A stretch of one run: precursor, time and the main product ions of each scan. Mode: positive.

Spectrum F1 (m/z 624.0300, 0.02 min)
# Tall, over 30%
622.028
# Medium, 5 to 30%
540.005
# Short, up to 5%
393.971 413.977 455.986 475.991 477.988 558.016 624.035

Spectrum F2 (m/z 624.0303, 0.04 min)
# Tall, over 30%
622.028
# Medium, 5 to 30%
540.004
# Short, up to 5%
393.969 455.985 475.990 477.988 541.008 558.015 624.031

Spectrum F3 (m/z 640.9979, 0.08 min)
# Tall, over 30%
582.005 602.018 603.034 622.029
# Medium, 5 to 30%
310.986 331.981 337.172 347.920 354.953 360.951 391.877 412.183 473.666 474.004 518.999 521.033 559.100 605.066

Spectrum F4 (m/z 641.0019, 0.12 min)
# Tall, over 30%
393.972 602.026 603.033 619.963
# Medium, 5 to 30%
98.988 125.989 344.011 360.857 451.787 455.828 456.299 479.371 484.737 511.780 516.084 518.006 603.076 603.815

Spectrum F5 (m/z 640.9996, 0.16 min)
# Tall, over 30%
602.015
# Medium, 5 to 30%
186.972 269.007 288.931 295.193 300.972 301.138 315.737 338.991 360.815 413.968 477.990 538.014 539.995 541.991 582.007 603.020 637.983

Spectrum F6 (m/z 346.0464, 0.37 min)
# Tall, over 30%
136.062 137.044 153.040
# Medium, 5 to 30%
122.070 138.046 142.048 152.057 154.027 154.049 163.971 174.082 181.979 193.004 193.976 214.036 232.963 237.030 277.166

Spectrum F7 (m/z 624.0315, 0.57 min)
# Tall, over 30%
622.028
# Medium, 5 to 30%
540.005
# Short, up to 5%
393.972 455.985 475.990 477.988 558.015 624.031

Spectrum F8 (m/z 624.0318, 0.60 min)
# Tall, over 30%
622.029
# Medium, 5 to 30%
477.989 540.005 558.018
# Short, up to 5%
331.952 393.971 455.987 475.993 624.032

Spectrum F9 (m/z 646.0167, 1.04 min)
# Tall, over 30%
644.008
# Medium, 5 to 30%
204.086 209.212 214.131 232.147 256.899 327.886 328.953 392.957 431.012 448.203 457.188 470.212 473.376 488.490 505.778 569.895 642.168

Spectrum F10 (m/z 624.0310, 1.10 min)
# Tall, over 30%
622.028
# Medium, 5 to 30%
477.988 540.004
# Short, up to 5%
393.969 455.985 475.994 558.015 624.032

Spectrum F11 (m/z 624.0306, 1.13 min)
# Tall, over 30%
622.028
# Medium, 5 to 30%
540.006
# Short, up to 5%
393.972 455.986 475.993 477.989 558.016 624.030

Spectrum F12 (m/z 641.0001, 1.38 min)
# Tall, over 30%
336.949 602.016 603.038 637.970
# Medium, 5 to 30%
232.975 295.083 349.314 387.227 402.259 408.921 444.813 448.801 452.397 463.868 517.984 519.163 543.614 619.955

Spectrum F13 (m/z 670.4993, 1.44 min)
# Tall, over 30%
622.028
# Medium, 5 to 30%
189.106 252.089 289.961 293.990 315.928 331.952 396.888 396.924 461.873 477.984 501.526 521.869 540.004 541.005 617.050 623.037 624.040

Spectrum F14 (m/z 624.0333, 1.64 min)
# Tall, over 30%
622.028
# Medium, 5 to 30%
540.004
# Short, up to 5%
393.969 455.987 475.995 477.988 558.014 624.032

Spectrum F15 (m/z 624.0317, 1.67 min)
# Tall, over 30%
622.029
# Medium, 5 to 30%
540.005
# Short, up to 5%
393.969 475.993 477.988 558.014 624.035

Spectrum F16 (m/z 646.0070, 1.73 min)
# Tall, over 30%
644.009
# Medium, 5 to 30%
115.035 116.051 171.109 186.996 279.300 410.032 418.433 444.864 453.515 464.854 476.034 477.360 519.507 526.001 537.515 598.778 622.011

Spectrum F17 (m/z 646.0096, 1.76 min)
# Tall, over 30%
644.009
# Medium, 5 to 30%
173.154 245.079 267.947 288.985 320.190 356.785 372.894 377.157 397.857 399.844 456.997 504.650 509.333 521.451 542.728 602.007 622.028

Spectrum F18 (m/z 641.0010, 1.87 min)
# Tall, over 30%
136.064 246.986 268.928 306.003 323.965 370.868 381.953 476.004 482.828 494.411 517.991 520.001 538.000 542.032 582.017 602.020 619.946 622.035

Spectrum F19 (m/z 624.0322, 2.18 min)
# Tall, over 30%
622.028
# Medium, 5 to 30%
540.004
# Short, up to 5%
331.954 393.970 413.976 455.986 475.991 477.989 541.005 558.016 624.031

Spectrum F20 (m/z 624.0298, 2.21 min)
# Tall, over 30%
622.028
# Medium, 5 to 30%
477.988 540.003
# Short, up to 5%
393.968 455.987 475.992 558.015 624.032

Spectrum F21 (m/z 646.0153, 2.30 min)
# Tall, over 30%
644.007
# Medium, 5 to 30%
97.895 176.998 228.137 274.142 274.980 303.942 319.098 323.153 377.892 382.152 389.434 401.409 428.965 525.681 534.253 583.459 587.778

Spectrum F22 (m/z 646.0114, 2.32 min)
# Tall, over 30%
644.010
# Medium, 5 to 30%
116.075 125.989 141.065 144.069 145.067 187.004 256.102 372.683 373.202 389.941 401.071 448.784 460.385 460.983 471.321 499.566 585.715

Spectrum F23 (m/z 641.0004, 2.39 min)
# Tall, over 30%
602.019
# Medium, 5 to 30%
158.969 214.927 250.937 372.210 447.866 449.860 459.673 473.991 476.970 488.319 515.794 517.997 561.823 582.016 603.013 622.032 637.968

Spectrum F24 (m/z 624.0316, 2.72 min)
# Tall, over 30%
622.028
# Medium, 5 to 30%
540.004
# Short, up to 5%
393.970 455.987 475.992 477.988 558.014 624.029

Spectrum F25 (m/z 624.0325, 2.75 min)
# Tall, over 30%
622.028
# Medium, 5 to 30%
540.004
# Short, up to 5%
393.969 413.978 455.987 475.992 477.988 558.015 624.031

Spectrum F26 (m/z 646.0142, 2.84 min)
# Tall, over 30%
644.006
# Medium, 5 to 30%
182.097 224.142 229.019 249.027 330.059 373.394 393.711 406.393 412.029 424.517 452.718 469.216 497.469 519.721 526.708 592.793 644.382

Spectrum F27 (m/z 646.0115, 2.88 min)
# Tall, over 30%
644.006
# Medium, 5 to 30%
115.086 129.108 171.114 207.122 233.118 282.142 329.184 385.911 428.874 449.316 459.225 459.476 506.758 513.226 546.951 621.602 629.322

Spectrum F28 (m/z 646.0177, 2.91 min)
# Tall, over 30%
644.011
# Medium, 5 to 30%
114.070 191.062 222.061 364.833 367.042 370.757 422.833 433.781 448.131 448.894 489.445 496.262 509.782 576.695 591.248 622.030 637.738

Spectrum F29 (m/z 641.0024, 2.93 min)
# Tall, over 30%
602.021
# Medium, 5 to 30%
129.103 152.061 258.112 297.111 323.171 409.146 417.207 443.932 452.731 469.785 472.662 484.903 541.999 552.073 581.916 593.636 638.275

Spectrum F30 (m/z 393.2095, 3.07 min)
# Tall, over 30%
393.208
# Medium, 5 to 30%
124.078 136.063 149.023 229.845 240.122 250.102 269.938 284.970 286.177 290.985 296.079 307.129 311.161 332.184 347.188 355.169 380.147

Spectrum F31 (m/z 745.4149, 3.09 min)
# Tall, over 30%
745.413
# Medium, 5 to 30%
147.076 198.136 239.155 253.161 352.232 453.295 486.271 492.885 527.814 573.866 617.371 654.746 703.533 705.970 707.874 727.427 742.845

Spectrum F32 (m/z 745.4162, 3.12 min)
# Tall, over 30%
745.415
# Medium, 5 to 30%
225.121 243.128 248.124 253.163 399.230 412.251 486.267 617.352
# Short, up to 5%
254.093 470.303 481.282 602.020 618.346 705.995 715.413 727.398 728.403

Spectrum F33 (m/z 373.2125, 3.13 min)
# Tall, over 30%
98.974 112.086 129.102 130.046 147.074 211.148 229.925 247.929 253.161 269.939 271.944 288.984 297.993 298.983 311.948 313.944 331.949 355.955

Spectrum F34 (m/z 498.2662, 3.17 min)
# Tall, over 30%
187.143
# Medium, 5 to 30%
120.081 129.101 130.103 146.061 147.076 169.092 174.108 215.139 230.147 251.157 254.157 258.107 325.177 341.190 362.749 387.700 457.242

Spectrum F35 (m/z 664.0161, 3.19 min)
# Tall, over 30%
622.029
# Medium, 5 to 30%
129.102 171.107 181.014 187.148 195.111 231.104 243.147 260.127 426.680 475.913 520.288 540.003 551.643 602.010 623.022 660.877 662.320

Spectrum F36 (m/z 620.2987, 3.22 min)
# Tall, over 30%
477.988 540.005 558.015
# Medium, 5 to 30%
125.990 287.947 289.942 291.937 329.953 331.954 351.960 393.970 395.962 413.976 415.972 455.987 457.982 475.991 541.008

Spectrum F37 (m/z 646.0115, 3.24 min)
# Tall, over 30%
136.068 644.010
# Medium, 5 to 30%
297.155 323.203 330.377 364.351 413.109 426.874 450.177 450.236 481.242 505.585 552.850 586.718 588.956 622.035 626.101 640.626

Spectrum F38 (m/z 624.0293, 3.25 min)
# Tall, over 30%
622.028
# Medium, 5 to 30%
540.003
# Short, up to 5%
393.968 455.985 475.992 477.988 558.014 624.030

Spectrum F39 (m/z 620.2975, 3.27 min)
# Tall, over 30%
477.989 540.004 558.013
# Medium, 5 to 30%
289.945 290.931 291.938 331.953 351.959 353.958 393.968 413.974 415.971 455.984 457.983 475.993 541.007
# Short, up to 5%
269.935 478.989

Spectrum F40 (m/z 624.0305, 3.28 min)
# Tall, over 30%
622.028
# Medium, 5 to 30%
540.005
# Short, up to 5%
393.969 455.986 475.991 477.987 558.015 624.033

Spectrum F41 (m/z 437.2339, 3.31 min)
# Tall, over 30%
437.234
# Medium, 5 to 30%
120.079 130.088 182.041 189.034 191.098 195.074 212.115 213.145 245.125 288.924 299.110 300.910 310.012 323.693 352.680 362.268 421.246

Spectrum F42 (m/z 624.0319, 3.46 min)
# Tall, over 30%
622.029
# Medium, 5 to 30%
540.005
# Short, up to 5%
351.959 393.971 455.986 475.992 477.987 558.015 624.032

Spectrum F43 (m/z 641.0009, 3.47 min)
# Tall, over 30%
129.106 197.126 217.083 262.108 298.877 313.157 375.169 437.198 477.703 502.752 512.018 516.871 526.215 539.991 546.811 582.029 602.023 638.849

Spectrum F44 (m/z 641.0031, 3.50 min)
# Tall, over 30%
89.088 129.101 157.055 222.993 223.174 310.167 373.971 386.228 436.171 491.437 527.293 565.145 582.041 602.023 603.023 610.296 617.962 637.315

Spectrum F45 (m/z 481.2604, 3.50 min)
# Tall, over 30%
481.261
# Medium, 5 to 30%
130.088 140.897 164.101 235.089 272.162 294.011 300.862 327.126 354.164 355.217 360.910 364.032 365.103 403.194 409.823 428.825 440.254

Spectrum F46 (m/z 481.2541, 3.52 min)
# Tall, over 30%
159.089 481.258
# Medium, 5 to 30%
124.071 129.103 132.120 193.995 214.096 267.171 276.888 295.117 295.141 306.752 314.952 325.149 336.197 365.944 394.707 441.729

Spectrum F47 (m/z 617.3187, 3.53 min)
# Tall, over 30%
240.170 275.112 289.949 393.969 395.956 415.976 455.987 477.985 540.001 558.014
# Medium, 5 to 30%
125.993 190.974 265.888 271.123 386.036 403.713 475.973 561.597

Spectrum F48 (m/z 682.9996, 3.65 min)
# Tall, over 30%
129.102 261.154 622.028
# Medium, 5 to 30%
131.082 133.059 186.123 199.072 217.075 270.115 356.173 375.154 477.986 485.236 544.237 623.030 644.279 644.799 656.148

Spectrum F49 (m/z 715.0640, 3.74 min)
# Tall, over 30%
129.101 215.132 216.134 622.039
# Medium, 5 to 30%
170.038 185.087 213.089 217.083 225.126 226.174 230.111 244.126 340.193 391.206 507.790 516.207 585.244 606.311

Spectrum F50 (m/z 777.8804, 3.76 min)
# Tall, over 30%
227.066 244.092 245.077 288.115 316.113 387.151
# Medium, 5 to 30%
129.101 133.060 143.117 159.076 189.085 199.072 201.087 217.082 258.107 262.103 317.117 388.149

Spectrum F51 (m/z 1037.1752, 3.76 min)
# Tall, over 30%
227.066 316.113 387.149 1037.188
# Medium, 5 to 30%
143.116 201.082 228.079 231.097 245.075 288.116 298.108 317.117 388.151 413.259 486.213 622.017 992.830 996.028

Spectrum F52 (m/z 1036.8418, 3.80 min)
# Tall, over 30%
129.103 288.115 316.113 387.145 622.027 1036.846
# Medium, 5 to 30%
159.087 227.068 245.076 355.125 355.163 413.260 486.209 642.375 790.383 798.382 962.785 1007.287

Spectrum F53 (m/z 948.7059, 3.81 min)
# Tall, over 30%
227.066 288.119 316.113 387.152 486.224
# Medium, 5 to 30%
129.101 133.061 228.073 240.135 245.077 301.151 317.118 372.191 388.146 502.180 700.334 948.698 948.719

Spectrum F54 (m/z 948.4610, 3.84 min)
# Tall, over 30%
227.066 245.075 316.112 317.116 387.150
# Medium, 5 to 30%
129.102 133.061 159.074 187.069 189.088 217.082 288.118 301.149 388.151 486.218 814.374 943.421 948.463

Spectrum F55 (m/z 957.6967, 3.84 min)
# Tall, over 30%
227.065 288.119 316.111 387.151
# Medium, 5 to 30%
228.073 241.132 245.080 258.108 298.138 317.113 388.151 580.209 622.030 699.606 911.162 929.013 949.923 954.227

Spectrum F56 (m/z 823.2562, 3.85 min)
# Tall, over 30%
129.101 213.087 226.119 244.127
# Medium, 5 to 30%
101.068 102.053 120.079 130.101 185.130 207.115 227.120 235.107 327.200 339.166 401.146 530.195 592.302 773.314

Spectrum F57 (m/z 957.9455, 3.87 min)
# Tall, over 30%
129.100 227.064 288.118 316.111 387.149
# Medium, 5 to 30%
136.078 199.070 209.108 240.135 245.072 317.119 341.160 602.812 700.346 755.358 764.074 947.673 955.254

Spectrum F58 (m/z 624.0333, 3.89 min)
# Tall, over 30%
622.029
# Medium, 5 to 30%
477.989 540.006 558.016
# Short, up to 5%
393.971 413.978 415.974 455.984 475.992 541.006 624.034

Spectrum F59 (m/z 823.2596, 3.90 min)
# Tall, over 30%
129.102 226.118 244.128
# Medium, 5 to 30%
130.050 171.112 185.092 187.073 199.107 209.092 216.097 235.108 240.135 327.200 530.185 569.251 643.278 644.271 790.445

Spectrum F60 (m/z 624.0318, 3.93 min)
# Tall, over 30%
622.029
# Medium, 5 to 30%
477.988 540.005
# Short, up to 5%
393.970 413.976 415.972 455.986 475.993 558.016 624.033

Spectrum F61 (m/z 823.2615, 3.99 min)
# Tall, over 30%
129.101 226.118 244.127
# Medium, 5 to 30%
120.084 129.065 130.105 199.110 207.113 213.083 230.115 327.203 342.161 401.146 427.715 456.221 551.233 569.244 761.403

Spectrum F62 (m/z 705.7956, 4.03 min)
# Tall, over 30%
129.101 133.059 209.090 226.120
# Medium, 5 to 30%
120.079 187.071 198.088 213.088 230.109 244.125 258.147 269.120 529.287 569.256 570.258 602.018 695.371 702.367

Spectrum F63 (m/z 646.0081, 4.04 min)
# Tall, over 30%
644.007
# Medium, 5 to 30%
129.101 136.074 173.133 183.143 215.134 219.120 225.117 250.130 274.151 355.688 373.037 473.931 505.710 541.574 596.739 598.592 616.314

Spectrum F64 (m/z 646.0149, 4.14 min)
# Tall, over 30%
644.010
# Medium, 5 to 30%
110.072 136.074 158.094 195.111 197.129 201.120 223.106 227.103 233.131 257.133 287.192 443.144 527.521 528.216 537.603 587.214 597.976

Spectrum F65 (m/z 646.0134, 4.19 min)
# Tall, over 30%
644.008
# Medium, 5 to 30%
110.071 129.100 136.072 227.102 248.157 301.130 408.892 417.203 491.768 493.999 515.279 521.701 582.262 595.913 602.031 614.823 644.148

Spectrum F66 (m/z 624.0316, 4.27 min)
# Tall, over 30%
622.029
# Medium, 5 to 30%
540.005 558.017
# Short, up to 5%
393.968 415.972 455.986 475.993 477.989 624.033

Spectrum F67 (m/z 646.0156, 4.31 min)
# Tall, over 30%
644.006
# Medium, 5 to 30%
104.053 109.850 110.068 129.101 243.148 258.035 378.101 378.314 383.234 421.255 472.870 480.687 482.050 495.686 510.169 524.495 616.156

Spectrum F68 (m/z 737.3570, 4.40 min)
# Tall, over 30%
129.104 136.075 227.102 354.183 600.314 644.011 645.000
# Medium, 5 to 30%
102.052 115.037 159.088 199.108 241.081 242.151 257.125 329.206 398.202 455.719 657.010

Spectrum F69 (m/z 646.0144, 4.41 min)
# Tall, over 30%
644.007
# Medium, 5 to 30%
104.056 110.070 129.102 181.101 189.087 226.119 270.988 281.961 370.144 392.867 398.179 435.162 469.272 548.255 575.306 618.060 634.801

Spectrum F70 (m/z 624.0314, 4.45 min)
# Tall, over 30%
622.029
# Medium, 5 to 30%
477.989 540.004
# Short, up to 5%
393.970 455.987 475.994 558.017 624.029

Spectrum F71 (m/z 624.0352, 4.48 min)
# Tall, over 30%
622.028
# Medium, 5 to 30%
540.006
# Short, up to 5%
455.987 475.994 477.990 541.008 558.015 624.033

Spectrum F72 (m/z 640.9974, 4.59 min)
# Tall, over 30%
120.080 129.103 136.071 602.031
# Medium, 5 to 30%
110.070 130.047 159.096 199.106 201.127 297.153 334.164 407.702 414.232 439.916 461.043 582.024 603.029 640.994

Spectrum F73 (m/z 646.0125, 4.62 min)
# Tall, over 30%
129.103 644.005
# Medium, 5 to 30%
113.086 158.092 166.060 185.052 185.093 253.109 272.120 286.117 304.866 442.931 497.705 521.237 568.054 622.019 622.327 646.013

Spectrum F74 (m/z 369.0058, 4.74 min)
# Tall, over 30%
163.055 210.920 229.924 245.937 247.929 252.943 271.933 276.984 290.923 293.950 294.917 301.332 307.994 308.267 323.221 331.954 358.222 367.209

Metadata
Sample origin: Mus musculus
Acquired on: maXis
Study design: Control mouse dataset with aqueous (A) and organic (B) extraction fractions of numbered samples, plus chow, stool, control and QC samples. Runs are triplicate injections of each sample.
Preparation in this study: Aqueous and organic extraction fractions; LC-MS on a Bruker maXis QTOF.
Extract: aqueous
Data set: Mouse dataset
